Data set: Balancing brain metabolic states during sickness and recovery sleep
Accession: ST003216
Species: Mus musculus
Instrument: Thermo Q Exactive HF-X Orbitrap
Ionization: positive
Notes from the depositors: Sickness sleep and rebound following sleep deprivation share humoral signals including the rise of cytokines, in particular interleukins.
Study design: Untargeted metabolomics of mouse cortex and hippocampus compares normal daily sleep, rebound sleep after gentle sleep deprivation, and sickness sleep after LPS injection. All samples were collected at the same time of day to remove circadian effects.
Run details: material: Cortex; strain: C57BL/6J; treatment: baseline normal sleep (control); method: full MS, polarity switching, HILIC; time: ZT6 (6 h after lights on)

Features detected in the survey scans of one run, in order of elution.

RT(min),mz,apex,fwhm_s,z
0.04,124.0969,1.2e6,5,-
0.19,104.0706,5.6e6,5,-
0.21,85.0760,1.1e6,6,-
0.25,124.0969,1.4e6,8,-
0.38,104.0705,6.2e6,8,-
0.40,88.0755,6.2e6,8,-
0.44,190.1072,1.7e6,18,-
0.52,88.0756,6.3e6,5,-
0.54,171.1126,5.3e6,29,-
0.54,85.0759,1.7e6,5,-
0.54,103.0865,5.2e5,7,-
0.54,110.0712,5.0e5,8,-
0.59,118.0861,3.8e6,32,-
0.61,190.1072,1.9e6,7,-
0.61,85.0759,1.0e6,5,-
0.61,122.0712,3.6e5,5,-
0.61,97.0759,3.0e5,5,-
0.69,212.0894,2.9e5,33,-
0.71,85.0759,1.2e6,5,-
0.71,98.0712,7.9e5,10,-
0.82,190.1072,1.8e6,11,-
0.82,212.0982,7.2e5,5,-
0.90,239.1388,4.9e6,72,-
0.90,190.1073,2.0e6,31,-
0.99,85.0760,1.5e6,6,-
0.99,110.0712,4.1e5,8,-
0.99,103.0865,3.9e5,7,-
1.05,212.0987,6.5e5,7,-
1.05,126.1025,3.0e5,9,-
1.18,85.0760,7.1e5,5,-
1.18,212.1010,4.0e5,23,-
1.18,212.0902,3.1e5,9,-
1.20,194.0845,5.2e6,59,-
1.20,578.3600,3.0e5,6,-
1.22,98.0713,2.6e6,5,-
1.22,113.0709,9.7e5,5,-
1.22,112.0869,8.5e5,5,-
1.22,140.0818,8.4e5,5,-
1.22,84.0556,8.1e5,5,-
1.22,110.0712,6.5e5,5,-
1.22,122.0713,5.6e5,5,-
1.22,97.0761,4.6e5,5,-
1.22,126.0662,4.0e5,5,-
1.22,87.0553,3.8e5,5,-
1.22,152.0818,3.6e5,7,-
1.22,73.0760,3.2e5,10,-
1.22,212.0891,3.0e5,46,-
1.24,475.2967,2.2e6,7,1
1.24,577.5186,1.8e6,8,1
1.24,884.5429,1.7e6,9,1
1.24,492.3233,9.5e5,9,1
1.24,361.2733,8.9e5,10,1
1.24,419.2342,4.8e5,7,1
1.24,766.5585,4.5e5,8,1
1.24,440.2672,4.3e5,9,-
1.24,290.1888,3.0e5,7,-
1.24,816.5749,2.9e5,9,1
1.26,627.5345,3.4e6,8,1
1.26,599.5029,2.2e6,9,1
1.26,788.5429,1.8e6,8,1
1.26,625.5186,1.4e6,8,1
1.26,515.2893,1.3e6,8,1
1.26,904.5904,1.0e6,8,1
1.26,880.5116,8.8e5,8,1
1.26,551.3340,7.2e5,9,1
1.26,812.5430,6.8e5,8,1
1.26,352.2972,5.1e5,8,-
1.26,887.5646,4.9e5,7,1
1.26,92.9476,4.0e5,7,-
1.26,434.7800,3.5e5,9,2
1.26,82.9892,3.3e5,7,-
1.28,339.2891,2.0e6,11,1
1.28,790.5588,1.2e6,7,1
1.28,651.5340,1.0e6,11,1
1.28,834.5273,9.9e5,8,1
1.28,346.2738,6.4e5,7,-
1.28,532.3394,5.8e5,10,-
1.28,902.5747,5.3e5,8,1
1.28,762.5268,5.1e5,7,-
1.28,469.3286,4.7e5,10,1
1.28,603.5345,4.4e5,11,1
1.28,876.5588,4.4e5,7,1
1.28,808.5116,3.1e5,8,1
1.28,840.5743,3.0e5,7,-
1.28,859.5322,3.0e5,6,-
1.30,347.1697,1.7e6,8,1
1.30,548.3342,1.4e6,9,1
1.30,322.2738,6.9e5,7,-
1.30,504.3081,4.9e5,9,-
1.30,449.1484,4.2e5,10,-
1.30,511.3027,3.4e5,7,-
1.30,466.1752,3.2e5,7,-
1.30,185.0809,3.0e5,7,-
1.32,293.1907,7.3e5,9,2
1.32,295.1901,6.9e5,7,-
1.32,520.3030,6.1e5,8,1
1.32,303.2316,4.1e5,7,-
1.32,557.2869,4.0e5,8,1
1.32,297.2421,3.9e5,8,-
1.32,562.3501,3.9e5,7,-
1.32,530.3237,3.8e5,8,1
1.32,299.1616,3.5e5,4,-
1.32,546.3184,3.5e5,7,-
1.32,385.3054,3.2e5,4,-
1.32,305.2472,3.0e5,6,-
1.33,107.0488,1.4e6,4,-
1.33,246.1521,7.8e5,7,-
1.33,271.2265,4.6e5,6,-
1.33,295.2265,4.0e5,6,-
1.35,768.5530,6.2e6,7,1
1.35,774.5425,5.3e6,7,1
1.35,776.5584,4.9e6,7,1
1.35,790.5374,3.7e6,8,1
1.35,750.5438,3.6e6,8,1
1.35,752.5586,2.5e6,7,1
1.35,728.5579,2.4e6,8,1
1.35,724.5269,2.3e6,7,1
1.35,744.5533,2.1e6,8,1
1.35,740.5218,1.9e6,7,1
1.35,623.5028,4.2e5,11,-
1.35,147.0803,3.7e5,7,-
1.35,840.5526,3.6e5,4,-
1.35,730.5757,3.5e5,4,-
1.37,766.5380,3.3e6,8,1
1.37,663.4528,3.1e6,7,-
1.37,363.1908,2.9e6,7,1
1.37,259.1689,2.8e6,10,1
1.37,119.0851,2.7e6,4,-
1.37,712.4523,2.0e6,6,1
1.37,141.0657,1.6e6,7,-
1.37,702.5424,1.3e6,7,1
1.37,455.1806,1.2e6,7,-
1.37,718.5369,1.2e6,9,-
1.37,680.4799,1.2e6,6,-
1.37,417.1584,8.4e5,4,-
1.37,219.1739,7.9e5,27,-
1.37,371.1006,6.6e5,6,-
1.37,79.6067,6.0e5,4,-
1.37,163.1111,5.9e5,4,-
1.37,836.5214,5.3e5,6,-
1.37,286.2008,4.7e5,6,-
1.37,446.1192,3.7e5,6,-
1.39,654.3309,6.3e6,7,1
1.39,79.3845,5.6e6,7,-
1.39,79.4952,4.0e6,7,-
1.39,107.0490,3.5e6,7,-
1.39,621.3096,2.7e6,7,1
1.39,178.6148,2.7e6,7,-
1.39,79.4960,2.5e6,7,-
1.39,178.6173,2.2e6,7,-
1.39,531.2733,1.9e6,9,1
1.39,638.3361,1.4e6,6,1
1.39,178.8656,1.2e6,7,-
1.39,548.2997,1.1e6,6,-
1.39,597.5560,1.1e6,7,-
1.39,178.8681,1.0e6,7,-
1.39,746.4576,9.9e5,8,-
1.39,601.3116,8.5e5,4,-
1.39,205.1220,8.5e5,8,-
1.39,255.1587,5.8e5,6,-
1.39,641.3786,5.7e5,4,-
1.41,391.2835,3.1e6,13,1
1.41,490.4010,2.5e6,10,1
1.41,742.6351,2.4e6,13,1
1.41,420.2523,1.1e6,14,-
1.41,440.4090,8.1e5,4,-
1.41,657.3736,8.0e5,10,-
1.41,741.6387,7.5e5,9,-
1.41,598.5589,7.4e5,4,-
1.43,325.1388,5.4e6,16,1
1.43,403.2318,2.7e6,8,-
1.43,399.2499,2.5e6,7,-
1.43,664.4591,2.1e6,9,-
1.43,209.1534,1.9e6,20,-
1.43,532.3835,1.9e6,10,-
1.43,620.4353,1.9e6,10,-
1.43,86.9504,1.0e6,18,-
1.43,89.6171,8.4e5,20,-
1.43,331.2042,4.9e5,7,-
1.45,120.0886,5.7e6,4,-
1.45,312.3256,3.7e6,22,-
1.45,84.5077,3.4e6,17,-
1.45,576.4095,2.4e6,10,1
1.45,746.6044,1.7e6,18,1
1.45,133.0643,1.7e6,7,-
1.45,804.5523,1.5e6,10,-
1.45,488.3572,1.5e6,14,-
1.45,878.5678,1.4e6,19,-
1.45,444.3308,8.9e5,17,-
1.45,774.5994,8.8e5,20,-
1.45,444.4402,8.8e5,6,-
1.45,400.3050,8.2e5,9,-
1.45,208.1693,6.4e5,16,-
1.45,297.2614,5.1e5,7,-
1.45,190.3951,5.0e5,9,-
1.45,87.0619,4.5e5,8,-
1.45,89.7286,4.1e5,9,-
1.46,390.3206,3.2e6,12,1
1.46,345.2742,3.1e6,19,-
1.46,415.1922,3.1e6,8,-
